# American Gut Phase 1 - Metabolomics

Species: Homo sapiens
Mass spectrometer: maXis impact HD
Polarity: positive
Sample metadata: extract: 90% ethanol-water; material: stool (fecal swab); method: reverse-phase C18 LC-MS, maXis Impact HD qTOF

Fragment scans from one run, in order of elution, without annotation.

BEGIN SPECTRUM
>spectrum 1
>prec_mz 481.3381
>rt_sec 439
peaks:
  283.264: 999
  479.332: 261
  89.061: 238
  133.085: 192
  284.265: 191
  177.111: 106
  221.134: 62
  239.238: 47
  87.043: 45
  81.069: 43
  102.068: 34
  175.091: 28
  265.164: 27
  285.261: 27
  155.101: 26
  353.206: 26
  309.847: 24
  309.202: 23
END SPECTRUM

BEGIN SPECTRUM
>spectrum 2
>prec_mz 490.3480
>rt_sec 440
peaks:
  283.263: 999
  284.264: 192
  133.085: 62
  488.295: 62
  89.060: 61
  255.232: 41
  333.188: 39
  177.110: 38
  221.139: 25
  239.236: 25
  210.114: 22
  221.227: 22
  87.045: 22
  188.103: 21
  488.799: 18
  351.248: 17
  373.210: 17
  171.138: 15
END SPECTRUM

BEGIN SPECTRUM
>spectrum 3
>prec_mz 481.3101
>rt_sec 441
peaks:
  283.262: 999
  481.307: 954
  133.086: 250
  284.268: 249
  89.060: 199
  177.111: 117
  239.237: 47
  221.138: 38
  87.045: 34
  175.093: 22
  131.070: 21
  83.086: 19
  134.090: 18
  107.070: 18
  243.152: 16
  371.226: 14
  210.121: 12
  80.056: 12
END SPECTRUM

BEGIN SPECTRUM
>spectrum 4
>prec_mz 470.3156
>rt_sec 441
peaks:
  283.263: 999
  284.264: 173
  470.318: 146
  133.085: 99
  89.061: 93
  166.092: 57
  99.116: 57
  285.270: 54
  95.087: 36
  221.138: 36
  377.218: 24
  351.202: 23
  239.228: 23
  177.109: 22
  123.103: 21
  221.213: 21
  309.188: 21
  315.232: 19
END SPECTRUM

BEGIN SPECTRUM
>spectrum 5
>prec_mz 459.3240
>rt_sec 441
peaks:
  283.262: 999
  89.059: 281
  133.085: 198
  284.268: 158
  177.113: 112
  221.139: 56
  87.044: 31
  239.234: 27
  80.055: 20
  371.231: 19
  85.100: 17
  90.063: 17
  163.149: 15
  95.085: 14
  178.115: 14
  240.237: 13
  457.364: 13
  281.251: 12
END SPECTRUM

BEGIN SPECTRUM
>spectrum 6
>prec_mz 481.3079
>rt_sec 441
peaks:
  481.308: 999
  283.262: 614
  284.266: 158
  89.059: 124
  133.085: 124
  177.111: 88
  239.237: 40
  171.135: 18
  87.044: 16
  134.088: 15
  95.086: 15
  80.056: 14
  479.339: 12
  131.069: 12
  283.174: 12
  243.148: 10
  166.088: 10
  109.103: 10
END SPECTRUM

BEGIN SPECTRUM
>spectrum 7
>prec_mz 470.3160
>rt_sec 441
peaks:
  283.262: 999
  284.267: 250
  89.060: 115
  133.086: 91
  470.321: 88
  85.100: 49
  83.085: 42
  166.091: 41
  239.239: 40
  95.084: 32
  144.074: 26
  177.104: 22
  188.108: 22
  81.070: 20
  377.222: 19
  285.265: 18
  117.089: 16
  325.177: 16
END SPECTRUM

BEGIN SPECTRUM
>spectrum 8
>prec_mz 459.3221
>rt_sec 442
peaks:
  283.262: 999
  89.060: 235
  284.265: 194
  133.086: 134
  177.112: 129
  87.044: 45
  239.236: 41
  221.135: 35
  155.102: 31
  265.167: 31
  285.263: 28
  81.072: 28
  239.151: 27
  83.084: 24
  240.240: 23
  219.122: 22
  102.067: 22
  134.090: 20
END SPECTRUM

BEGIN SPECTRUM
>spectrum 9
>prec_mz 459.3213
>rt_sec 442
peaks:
  283.261: 999
  284.265: 273
  133.085: 220
  89.059: 210
  239.236: 61
  87.044: 49
  177.111: 45
  171.142: 36
  285.264: 34
  123.116: 27
  95.085: 25
  307.257: 25
  165.088: 23
  109.101: 20
  179.070: 20
  85.100: 19
  221.139: 18
  124.081: 17
END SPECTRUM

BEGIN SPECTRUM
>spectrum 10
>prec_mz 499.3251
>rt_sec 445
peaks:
  499.323: 999
  497.343: 132
  121.098: 88
  227.208: 75
  441.325: 70
  261.254: 62
  163.144: 58
  221.142: 48
  135.117: 44
  80.055: 36
  485.400: 34
  219.123: 33
  132.090: 32
  151.146: 32
  309.187: 32
  241.976: 31
  128.060: 29
  243.136: 29
END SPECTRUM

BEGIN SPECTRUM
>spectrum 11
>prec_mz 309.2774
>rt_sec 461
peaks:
  309.277: 999
  139.110: 62
  179.157: 57
  257.225: 55
  121.103: 53
  84.083: 51
  95.083: 51
  83.075: 50
  100.085: 50
  259.876: 48
  307.216: 48
  81.070: 44
  97.103: 44
  123.079: 44
  179.177: 44
  220.890: 44
  291.230: 44
  307.333: 44
END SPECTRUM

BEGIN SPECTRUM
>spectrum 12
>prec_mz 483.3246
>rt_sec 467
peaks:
  481.350: 999
  464.392: 128
  481.270: 70
  481.417: 56
  121.100: 44
  465.382: 41
  267.292: 37
  464.299: 37
  361.343: 32
  199.147: 30
  81.035: 29
  87.042: 26
  480.207: 26
  145.105: 26
  422.347: 26
  326.133: 25
  357.310: 24
  477.911: 24
END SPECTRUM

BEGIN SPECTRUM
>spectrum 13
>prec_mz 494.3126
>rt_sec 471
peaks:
  311.293: 999
  297.280: 237
  133.086: 215
  312.296: 214
  89.060: 203
  494.312: 124
  177.110: 88
  298.281: 76
  171.135: 64
  221.140: 59
  227.202: 51
  313.302: 49
  102.066: 45
  175.095: 43
  228.210: 43
  199.170: 43
  104.070: 37
  87.045: 34
END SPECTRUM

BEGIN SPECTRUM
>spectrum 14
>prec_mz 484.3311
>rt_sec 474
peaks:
  311.294: 999
  312.297: 227
  482.399: 130
  89.060: 91
  267.263: 71
  231.200: 63
  115.113: 53
  464.387: 52
  351.199: 45
  185.136: 42
  87.043: 41
  166.092: 40
  465.397: 39
  85.101: 35
  333.190: 34
  141.165: 27
  163.148: 26
  470.215: 26
END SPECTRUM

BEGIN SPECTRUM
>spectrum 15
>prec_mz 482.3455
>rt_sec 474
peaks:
  311.293: 999
  312.298: 216
  267.271: 93
  464.395: 93
  89.060: 63
  177.109: 54
  166.091: 51
  83.084: 45
  133.085: 41
  480.303: 38
  95.085: 36
  313.301: 35
  85.101: 34
  173.152: 34
  254.137: 33
  97.104: 33
  124.121: 32
  188.103: 30
END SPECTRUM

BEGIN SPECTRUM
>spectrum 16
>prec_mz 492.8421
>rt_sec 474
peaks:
  311.295: 999
  89.060: 203
  312.297: 186
  177.112: 126
  133.085: 82
  221.134: 33
  85.102: 27
  124.082: 25
  131.070: 21
  313.294: 21
  81.071: 16
  254.143: 15
  199.122: 15
  143.102: 13
  186.120: 13
  267.266: 13
  80.058: 12
  429.927: 11
END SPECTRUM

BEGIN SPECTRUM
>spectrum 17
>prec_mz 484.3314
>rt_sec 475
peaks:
  311.294: 999
  312.297: 272
  482.396: 142
  89.060: 104
  267.267: 82
  464.388: 78
  133.086: 62
  268.267: 46
  188.105: 41
  177.112: 41
  173.152: 41
  144.078: 40
  123.117: 33
  311.232: 31
  481.346: 30
  166.089: 29
  313.303: 29
  95.085: 28
END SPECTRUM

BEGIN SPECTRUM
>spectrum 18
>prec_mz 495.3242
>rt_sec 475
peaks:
  311.294: 999
  495.322: 915
  312.298: 231
  89.061: 139
  133.086: 133
  177.111: 72
  221.136: 65
  87.044: 40
  155.099: 34
  102.068: 32
  80.054: 28
  309.189: 28
  117.090: 23
  268.282: 22
  83.086: 22
  313.298: 22
  90.063: 18
  219.122: 17
END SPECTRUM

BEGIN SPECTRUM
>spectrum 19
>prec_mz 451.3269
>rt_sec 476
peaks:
  311.294: 999
  89.059: 328
  133.085: 242
  312.298: 222
  177.114: 209
  85.103: 77
  87.042: 46
  415.245: 43
  126.057: 42
  134.090: 32
  222.126: 32
  168.101: 31
  267.274: 31
  155.115: 30
  165.163: 30
  201.961: 30
  313.302: 29
  125.139: 28
END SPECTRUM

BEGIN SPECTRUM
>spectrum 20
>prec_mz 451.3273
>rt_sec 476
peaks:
  311.294: 999
  133.085: 335
  89.060: 270
  312.297: 247
  177.112: 162
  87.046: 73
  221.137: 63
  267.263: 47
  165.161: 40
  109.100: 39
  327.203: 37
  155.101: 36
  81.070: 33
  178.116: 33
  199.130: 33
  175.094: 32
  265.174: 31
  131.067: 28
END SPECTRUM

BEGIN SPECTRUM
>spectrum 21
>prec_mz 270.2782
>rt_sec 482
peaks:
  270.278: 999
  270.317: 494
  270.731: 66
  269.301: 32
END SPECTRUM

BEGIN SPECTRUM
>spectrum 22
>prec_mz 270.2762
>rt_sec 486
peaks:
  270.279: 999
  85.102: 91
  97.099: 68
  135.116: 48
  84.078: 41
  268.253: 40
  108.034: 32
  113.129: 30
  177.114: 29
END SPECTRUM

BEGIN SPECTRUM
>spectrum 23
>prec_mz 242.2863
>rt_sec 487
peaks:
  242.283: 999
  85.101: 101
  190.873: 53
  81.075: 44
END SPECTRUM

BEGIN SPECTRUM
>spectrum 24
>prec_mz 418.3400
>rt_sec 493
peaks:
  177.090: 999
  418.342: 505
  150.066: 259
  178.093: 166
  121.064: 152
  138.068: 124
  311.295: 112
  176.077: 82
  79.055: 70
  416.364: 67
  175.071: 66
  159.084: 48
  162.059: 48
  401.342: 47
  312.290: 41
  355.340: 41
  159.123: 35
  161.092: 34
END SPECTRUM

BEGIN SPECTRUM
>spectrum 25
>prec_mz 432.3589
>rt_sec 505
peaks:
  191.106: 999
  432.359: 718
  164.082: 262
  192.109: 195
  152.084: 134
  189.090: 126
  151.075: 102
  176.082: 51
  414.350: 47
  190.097: 40
  415.355: 39
  217.123: 34
  81.070: 33
  109.101: 32
  163.074: 30
  203.106: 29
  135.080: 28
  165.090: 26
END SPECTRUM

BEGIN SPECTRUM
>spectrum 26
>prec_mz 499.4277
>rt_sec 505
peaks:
  499.425: 999
  485.386: 168
  497.365: 154
  482.399: 126
  452.407: 118
  467.774: 98
  496.423: 98
  149.131: 95
  181.192: 95
  376.314: 95
  189.074: 90
  317.321: 90
  465.737: 90
  386.376: 79
  116.992: 73
  87.042: 70
  451.390: 70
  133.082: 67
END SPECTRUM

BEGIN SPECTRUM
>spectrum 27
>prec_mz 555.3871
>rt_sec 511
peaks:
  555.388: 999
  553.439: 39
  227.197: 36
  538.523: 26
  485.416: 21
  553.358: 20
  272.193: 19
  252.269: 18
  164.994: 18
  160.067: 16
  298.267: 16
  512.906: 16
  150.908: 16
  228.203: 16
  321.317: 16
  284.290: 15
  308.710: 15
  470.537: 15
END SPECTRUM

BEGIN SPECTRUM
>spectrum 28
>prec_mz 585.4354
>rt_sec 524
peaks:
  585.435: 999
  264.267: 307
  117.092: 203
  117.054: 182
  265.269: 160
  583.418: 147
  564.533: 142
  583.450: 137
  282.275: 114
  176.141: 107
  454.384: 107
  175.150: 105
  227.195: 103
  546.533: 103
  583.490: 98
  115.075: 95
  558.021: 86
  89.057: 74
END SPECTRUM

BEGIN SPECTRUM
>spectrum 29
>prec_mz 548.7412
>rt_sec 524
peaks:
  422.381: 999
  175.132: 914
  117.090: 598
  545.450: 575
  546.450: 549
  199.169: 513
  227.201: 495
  282.277: 254
  386.373: 254
  311.297: 245
  262.252: 227
  234.176: 214
  312.296: 187
  200.173: 183
  225.089: 178
  233.175: 174
  270.278: 174
  108.083: 165
END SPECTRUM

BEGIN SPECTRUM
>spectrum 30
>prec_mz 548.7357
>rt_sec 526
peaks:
  117.092: 999
  233.174: 638
  175.132: 616
  227.201: 496
  199.169: 478
  255.229: 416
  545.444: 325
  171.138: 284
  422.376: 272
  99.081: 173
  291.218: 161
  349.257: 154
  228.201: 144
  87.046: 140
  165.088: 132
  546.440: 128
  146.116: 124
  137.103: 120
END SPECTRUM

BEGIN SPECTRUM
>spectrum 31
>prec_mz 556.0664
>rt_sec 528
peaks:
  553.409: 999
  554.408: 466
  117.090: 152
  233.176: 81
  486.437: 76
  186.124: 61
  175.133: 59
  81.032: 37
  371.235: 36
  407.292: 36
  215.136: 35
  227.193: 35
  115.073: 32
  135.116: 32
  291.217: 31
  535.485: 31
  204.156: 28
  245.170: 28
END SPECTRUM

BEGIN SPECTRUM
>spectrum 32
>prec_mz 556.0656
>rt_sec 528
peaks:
  553.406: 999
  117.089: 480
  175.130: 444
  233.171: 372
  81.032: 320
  554.414: 283
  486.431: 269
  215.145: 257
  227.196: 226
  157.105: 190
  186.124: 163
  176.135: 159
  166.125: 146
  291.223: 146
  115.076: 144
  87.046: 139
  108.084: 137
  99.079: 113
END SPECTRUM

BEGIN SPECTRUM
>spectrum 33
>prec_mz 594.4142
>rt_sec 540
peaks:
  594.416: 999
  278.283: 148
  226.069: 147
  87.046: 105
  255.235: 92
  227.202: 91
  147.115: 73
  369.353: 61
  159.116: 59
  310.308: 57
  220.096: 56
  149.134: 54
  549.428: 49
  591.320: 49
  437.278: 48
  327.348: 46
  591.370: 46
  423.782: 43
END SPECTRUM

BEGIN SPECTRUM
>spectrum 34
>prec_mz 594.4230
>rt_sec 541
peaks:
  594.417: 999
  227.197: 323
  87.045: 302
  310.313: 270
  309.323: 165
  255.231: 144
  327.336: 119
  535.285: 115
  311.299: 112
  119.083: 99
  104.095: 96
  113.098: 92
  307.266: 87
  392.343: 85
  117.091: 82
  369.216: 82
  107.090: 80
  319.272: 78
END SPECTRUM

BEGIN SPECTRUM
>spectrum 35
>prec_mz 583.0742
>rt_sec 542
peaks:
  580.891: 999
  580.380: 700
  117.091: 526
  284.292: 519
  564.533: 392
  566.548: 346
  282.279: 341
  266.283: 228
  233.174: 226
  548.541: 207
  175.130: 190
  565.544: 179
  81.032: 176
  580.556: 176
  285.301: 174
  215.151: 172
  505.340: 157
  567.559: 157
END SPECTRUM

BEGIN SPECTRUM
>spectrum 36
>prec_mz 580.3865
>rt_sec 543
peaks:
  564.532: 999
  284.293: 609
  565.539: 350
  266.285: 316
  81.029: 259
  117.091: 259
  186.128: 259
  227.199: 230
  547.531: 228
  244.165: 222
  282.272: 199
  215.145: 194
  175.136: 188
  577.907: 179
  95.088: 174
  123.116: 148
  561.487: 148
  233.175: 140
END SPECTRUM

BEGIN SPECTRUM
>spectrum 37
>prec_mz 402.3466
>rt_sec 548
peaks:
  402.349: 999
  177.091: 421
  137.059: 192
  138.067: 162
  136.052: 95
  121.064: 82
  178.097: 78
  400.369: 53
  191.103: 52
  149.094: 42
  345.398: 38
  182.086: 35
  400.288: 34
  207.138: 33
  234.167: 32
  83.087: 30
  400.317: 30
  149.060: 29
END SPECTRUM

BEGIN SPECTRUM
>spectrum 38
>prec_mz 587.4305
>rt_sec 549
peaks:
  117.091: 999
  175.133: 739
  146.113: 355
  204.153: 236
  233.176: 234
  488.411: 224
  584.457: 176
  176.135: 166
  108.086: 159
  115.074: 133
  262.252: 100
  558.016: 91
  327.967: 83
  193.117: 72
  291.213: 72
  349.261: 68
  585.562: 68
  85.065: 65
END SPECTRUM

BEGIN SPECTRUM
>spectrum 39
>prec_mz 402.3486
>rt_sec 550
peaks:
  402.348: 999
  137.059: 209
  177.091: 138
  138.066: 82
  136.052: 56
  150.067: 29
  178.095: 27
  191.105: 21
  163.075: 19
  121.064: 15
  149.094: 15
  151.071: 9
  83.085: 9
  206.127: 9
  149.060: 7
  192.113: 7
  139.069: 7
  122.068: 6
END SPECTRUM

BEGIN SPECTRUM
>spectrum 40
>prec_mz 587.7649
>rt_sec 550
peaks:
  117.090: 999
  175.131: 860
  233.172: 443
  584.452: 393
  115.075: 201
  291.218: 185
  585.473: 168
  146.111: 158
  108.087: 156
  157.124: 133
  87.043: 130
  262.251: 128
  204.156: 126
  137.105: 123
  349.259: 121
  234.176: 99
  101.096: 88
  176.142: 88
END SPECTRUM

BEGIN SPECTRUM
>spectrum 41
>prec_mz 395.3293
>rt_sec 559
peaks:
  395.332: 999
  233.237: 90
  224.151: 86
  109.102: 71
  302.965: 71
  393.342: 64
  166.149: 58
  128.059: 54
  312.326: 54
  184.108: 51
  325.284: 51
  393.378: 47
  85.097: 45
  107.069: 45
  199.141: 43
  228.202: 43
  269.107: 43
  359.373: 43
END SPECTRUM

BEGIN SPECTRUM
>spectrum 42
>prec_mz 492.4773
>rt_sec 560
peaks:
  236.236: 999
  492.481: 516
  264.267: 473
  254.244: 392
  255.251: 255
  237.234: 238
  453.328: 238
  265.270: 231
  81.070: 201
  283.172: 178
  474.466: 168
  490.462: 141
  116.999: 117
  396.338: 111
  435.349: 111
  98.984: 107
  490.420: 104
  250.252: 101
END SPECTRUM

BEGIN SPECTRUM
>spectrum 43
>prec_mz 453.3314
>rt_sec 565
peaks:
  453.332: 999
  187.036: 607
  412.373: 55
  411.356: 54
  298.889: 50
  85.103: 44
  187.076: 39
  414.393: 36
  284.171: 35
  133.084: 34
  188.038: 34
  98.982: 32
  347.342: 32
  93.070: 31
  408.327: 30
  254.252: 28
  329.223: 28
  451.218: 28
END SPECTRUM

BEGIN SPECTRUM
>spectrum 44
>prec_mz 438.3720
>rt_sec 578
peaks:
  438.372: 999
  98.984: 815
  399.366: 161
  100.987: 159
  436.405: 102
  424.268: 73
  267.172: 70
  116.992: 54
  383.162: 54
  421.349: 48
  227.170: 46
  298.308: 46
  127.147: 43
  83.046: 41
  123.062: 41
  186.212: 41
  187.151: 41
  268.146: 41
END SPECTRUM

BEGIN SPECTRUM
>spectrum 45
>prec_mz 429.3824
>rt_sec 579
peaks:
  165.092: 999
  427.299: 232
  166.093: 151
  369.352: 136
  427.359: 84
  139.076: 81
  119.084: 77
  135.115: 70
  163.112: 70
  178.096: 65
  135.080: 63
  261.178: 56
  160.086: 55
  191.104: 54
  233.148: 54
  219.141: 52
  243.178: 52
  345.271: 50
END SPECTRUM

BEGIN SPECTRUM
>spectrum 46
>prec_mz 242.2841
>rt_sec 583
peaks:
  242.281: 999
  85.101: 103
  199.225: 48
  113.130: 29
  182.843: 21
END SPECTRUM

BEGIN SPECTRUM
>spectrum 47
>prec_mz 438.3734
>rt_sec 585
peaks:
  438.371: 999
  98.984: 241
  436.390: 42
  87.046: 26
  285.181: 23
  116.989: 19
  121.103: 17
  253.087: 17
  335.251: 17
  165.164: 16
  103.045: 14
  133.103: 14
  299.219: 14
  142.071: 13
  100.987: 11
  188.105: 10
  311.217: 10
END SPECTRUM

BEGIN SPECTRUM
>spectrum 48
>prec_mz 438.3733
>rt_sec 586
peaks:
  98.985: 999
  438.371: 999
  436.403: 142
  87.041: 134
  116.995: 107
  203.124: 61
  436.097: 53
  100.990: 50
  218.863: 50
  268.157: 45
  379.212: 45
  287.185: 41
  377.216: 41
  421.354: 40
  176.094: 33
  149.130: 31
END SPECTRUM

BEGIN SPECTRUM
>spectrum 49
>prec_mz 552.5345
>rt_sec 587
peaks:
  552.539: 999
  534.527: 753
  535.529: 430
  310.311: 387
  270.282: 151
  538.513: 134
  242.245: 127
  284.305: 95
  252.268: 92
  550.532: 78
  292.305: 72
  516.510: 68
  266.287: 67
  87.046: 59
  488.338: 59
  531.485: 59
  536.540: 59
  539.531: 59
END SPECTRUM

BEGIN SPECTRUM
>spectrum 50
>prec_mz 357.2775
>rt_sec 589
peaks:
  357.273: 999
  355.259: 186
  109.104: 126
  179.144: 113
  221.154: 106
  249.190: 106
  193.161: 100
  235.166: 100
  285.014: 100
  106.071: 96
  101.058: 93
  188.995: 93
  201.144: 93
  177.161: 90
  133.098: 86
  149.097: 86
  283.171: 86
  135.116: 83
END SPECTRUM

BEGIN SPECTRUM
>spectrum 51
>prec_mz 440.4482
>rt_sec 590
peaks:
  438.504: 999
  147.858: 107
  378.273: 105
  187.152: 102
  383.360: 91
  93.068: 80
  379.182: 77
  203.126: 74
  117.094: 72
  169.119: 72
  438.385: 72
  121.100: 63
  402.281: 63
  191.131: 58
  197.082: 58
  423.250: 58
  131.100: 47
  175.133: 47
END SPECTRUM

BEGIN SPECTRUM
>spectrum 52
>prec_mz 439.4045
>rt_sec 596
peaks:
  439.405: 999
  98.983: 180
  437.228: 91
  239.146: 74
  379.210: 67
  437.189: 54
  93.071: 49
  422.332: 42
  147.091: 36
  227.211: 35
  369.769: 35
  177.163: 31
  176.068: 28
  171.009: 27
  209.130: 27
  437.406: 27
END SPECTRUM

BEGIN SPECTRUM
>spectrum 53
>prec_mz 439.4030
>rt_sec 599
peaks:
  439.404: 999
  437.226: 63
  437.203: 42
  100.987: 31
  87.036: 20
  436.398: 18
  271.209: 17
  351.307: 17
  424.702: 17
  98.981: 15
  135.109: 15
  233.209: 14
  261.165: 14
  437.156: 14
  229.195: 14
  347.285: 14
  353.308: 14
  357.147: 14
END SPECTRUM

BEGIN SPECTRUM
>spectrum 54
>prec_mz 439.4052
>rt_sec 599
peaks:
  439.404: 999
  98.983: 66
  437.234: 65
  87.044: 30
  157.107: 30
  421.369: 25
  315.296: 22
  404.331: 18
  436.451: 18
  100.989: 16
  116.995: 16
  231.100: 15
  437.870: 15
  227.190: 15
  215.105: 14
  339.287: 14
  437.327: 13
  420.964: 13
END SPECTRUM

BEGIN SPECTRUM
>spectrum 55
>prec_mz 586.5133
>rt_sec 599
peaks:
  586.514: 999
  584.564: 369
  566.541: 202
  298.313: 197
  487.429: 174
  583.457: 134
  583.387: 123
  584.515: 116
  303.286: 109
  567.546: 100
  264.268: 97
  548.532: 93
  200.128: 86
  235.105: 86
  572.572: 86
  369.795: 83
  155.066: 81
  97.101: 76
END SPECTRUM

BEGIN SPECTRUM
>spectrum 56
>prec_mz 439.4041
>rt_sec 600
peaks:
  439.404: 999
  98.985: 73
  87.043: 72
  437.207: 56
  357.239: 31
  229.999: 27
  175.133: 26
  379.216: 22
  437.321: 22
  423.520: 21
  437.394: 21
  422.396: 20
  100.989: 19
  204.165: 16
  269.208: 16
  133.088: 15
  401.000: 15
  434.229: 15
END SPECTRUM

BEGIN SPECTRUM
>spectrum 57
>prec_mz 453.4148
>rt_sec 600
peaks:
  453.420: 999
  451.402: 78
  187.031: 65
  451.219: 62
  436.390: 40
  288.150: 37
  285.233: 34
  299.246: 34
  450.471: 29
  424.797: 27
  127.108: 26
  367.300: 26
  179.141: 25
  217.169: 25
  155.009: 21
  327.280: 21
  283.259: 20
  325.264: 20
END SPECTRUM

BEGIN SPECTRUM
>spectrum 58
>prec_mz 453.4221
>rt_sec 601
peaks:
  453.419: 999
  187.035: 157
  411.013: 62
  451.407: 62
  451.210: 41
  451.350: 38
  415.827: 36
  247.210: 34
  441.094: 34
  161.130: 33
  451.273: 32
  159.106: 28
  324.971: 25
  339.273: 24
  300.245: 22
  157.122: 21
END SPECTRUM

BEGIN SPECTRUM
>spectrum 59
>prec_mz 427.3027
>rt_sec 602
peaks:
  427.304: 999
  425.219: 73
  171.137: 66
  425.279: 59
  425.448: 48
  144.138: 44
  211.073: 44
  109.067: 43
  213.112: 43
  424.451: 41
  90.977: 37
  419.975: 36
  97.102: 34
  424.484: 34
  95.083: 32
  410.139: 32
  425.422: 32
  149.093: 30
END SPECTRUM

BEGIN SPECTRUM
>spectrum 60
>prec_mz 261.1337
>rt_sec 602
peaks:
  239.113: 999
  202.105: 684
  243.891: 447
END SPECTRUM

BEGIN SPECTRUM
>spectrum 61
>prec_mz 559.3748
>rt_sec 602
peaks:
  559.382: 999
  87.044: 396
  264.265: 250
  515.326: 213
  557.381: 163
  486.433: 158
  557.483: 125
  203.128: 100
  241.242: 93
  177.112: 88
  205.139: 73
  226.061: 68
  252.263: 68
  208.912: 60
  229.022: 60
  275.272: 60
  469.312: 58
  516.327: 58
END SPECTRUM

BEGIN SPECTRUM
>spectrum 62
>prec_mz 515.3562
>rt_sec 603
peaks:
  515.357: 999
  513.393: 166
  513.333: 93
  348.025: 79
  473.274: 79
  513.441: 77
  328.184: 70
  512.468: 68
  119.088: 64
  203.095: 59
  216.179: 54
  90.049: 52
  472.698: 52
  274.270: 48
  433.252: 48
  469.253: 39
  512.526: 39
  213.202: 36
END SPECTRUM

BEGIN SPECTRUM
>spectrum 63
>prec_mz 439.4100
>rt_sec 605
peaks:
  439.404: 999
  437.241: 52
  437.170: 34
  150.117: 24
  392.075: 24
  231.193: 22
  382.358: 22
  147.113: 22
  151.122: 21
  328.127: 19
  437.441: 19
  98.987: 18
  118.997: 17
  337.159: 17
  267.171: 17
  436.382: 17
  377.233: 16
  319.226: 15
END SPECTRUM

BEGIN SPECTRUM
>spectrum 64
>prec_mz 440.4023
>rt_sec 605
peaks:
  438.499: 999
  438.403: 257
  438.192: 119
  319.199: 116
  100.990: 110
  311.242: 98
  438.024: 92
  206.921: 86
  422.433: 82
  152.125: 79
  438.248: 79
  245.201: 76
  328.271: 73
  218.193: 67
  162.135: 64
  412.973: 64
  437.417: 58
  97.103: 55
END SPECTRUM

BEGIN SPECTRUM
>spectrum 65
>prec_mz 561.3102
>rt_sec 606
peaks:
  559.382: 999
  559.522: 349
  515.321: 198
  310.314: 119
  124.084: 90
  558.465: 80
  513.351: 76
  296.225: 65
  515.098: 65
  139.070: 63
  327.333: 63
  302.316: 59
  364.068: 59
  294.279: 53
  467.290: 51
  143.086: 49
  546.523: 49
  254.245: 47
END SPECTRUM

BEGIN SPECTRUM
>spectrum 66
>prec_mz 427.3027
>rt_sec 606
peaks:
  427.301: 999
  131.085: 86
  219.132: 86
  425.297: 83
  408.341: 66
  156.087: 61
  423.427: 55
  177.092: 53
  411.360: 45
  425.230: 45
  425.178: 43
END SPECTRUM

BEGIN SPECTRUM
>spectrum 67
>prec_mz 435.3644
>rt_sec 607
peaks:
  98.984: 999
  116.995: 67
  85.104: 48
  162.122: 40
  370.687: 35
  95.084: 30
  377.233: 29
  391.047: 28
  282.130: 26
  312.252: 25
  339.284: 24
  397.165: 23
  267.172: 21
  316.137: 21
END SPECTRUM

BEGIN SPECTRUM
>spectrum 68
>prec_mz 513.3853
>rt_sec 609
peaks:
  513.383: 999
  511.426: 412
  510.396: 385
  147.037: 277
  268.818: 243
  511.266: 243
  133.028: 223
  510.567: 209
  329.197: 175
  411.261: 175
  510.436: 175
  489.815: 169
  511.383: 169
  111.118: 162
  128.067: 155
  203.124: 155
  459.040: 149
  259.222: 135
END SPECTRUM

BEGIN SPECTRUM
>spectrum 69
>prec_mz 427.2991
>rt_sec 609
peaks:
  427.303: 999
  83.085: 100
  165.096: 88
  233.195: 82
  372.360: 75
  173.138: 70
  167.068: 67
  171.142: 67
  425.275: 67
  425.311: 59
  255.227: 54
  220.138: 51
  345.168: 49
  383.259: 49
  286.136: 46
  383.281: 46
  345.280: 44
  365.334: 41
END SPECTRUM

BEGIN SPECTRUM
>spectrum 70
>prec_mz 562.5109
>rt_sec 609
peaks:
  559.382: 999
  560.381: 999
  562.513: 769
  560.530: 427
  310.311: 369
  515.327: 354
  559.521: 272
  560.484: 264
  548.553: 256
  284.296: 167
  266.285: 155
  546.519: 152
  242.265: 144
  559.300: 136
  302.311: 124
  415.228: 121
  470.313: 121
  549.538: 121
END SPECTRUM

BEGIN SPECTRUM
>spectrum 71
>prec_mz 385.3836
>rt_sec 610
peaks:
  383.274: 999
  341.196: 584
  338.344: 338
  135.119: 284
  83.086: 246
  147.105: 246
  149.131: 246
  157.099: 238
  235.231: 230
  296.170: 215
  277.289: 184
  383.321: 177
  111.119: 169
  382.782: 169
  170.151: 146
  205.198: 146
  221.224: 138
  303.279: 138
END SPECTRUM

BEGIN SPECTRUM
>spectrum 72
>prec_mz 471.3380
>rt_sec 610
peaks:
  471.331: 999
  469.242: 79
  468.403: 70
  294.248: 67
  455.423: 65
  182.152: 63
  85.084: 60
  139.065: 58
  390.953: 58
  363.263: 55
  162.048: 53
  350.157: 53
  468.526: 51
  409.186: 43
  409.125: 41
  424.301: 39
  468.445: 39
END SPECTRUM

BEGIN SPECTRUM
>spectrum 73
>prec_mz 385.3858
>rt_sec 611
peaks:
  383.279: 999
  341.198: 562
  341.108: 378
  83.081: 359
  331.308: 330
  172.077: 301
  225.113: 291
  259.239: 291
  329.313: 233
  121.100: 223
  163.145: 223
  271.122: 223
  383.231: 213
  149.130: 194
  133.097: 184
  303.304: 184
  151.144: 175
  221.227: 175
END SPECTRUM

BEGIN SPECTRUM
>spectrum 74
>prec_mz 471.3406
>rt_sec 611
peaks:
  469.362: 999
  290.947: 882
  469.312: 852
  119.081: 793
  469.192: 705
  368.200: 676
  417.416: 676
  469.425: 676
  426.409: 617
  240.153: 588
  343.214: 588
  350.956: 588
  468.423: 558
  452.412: 529
  349.194: 500
END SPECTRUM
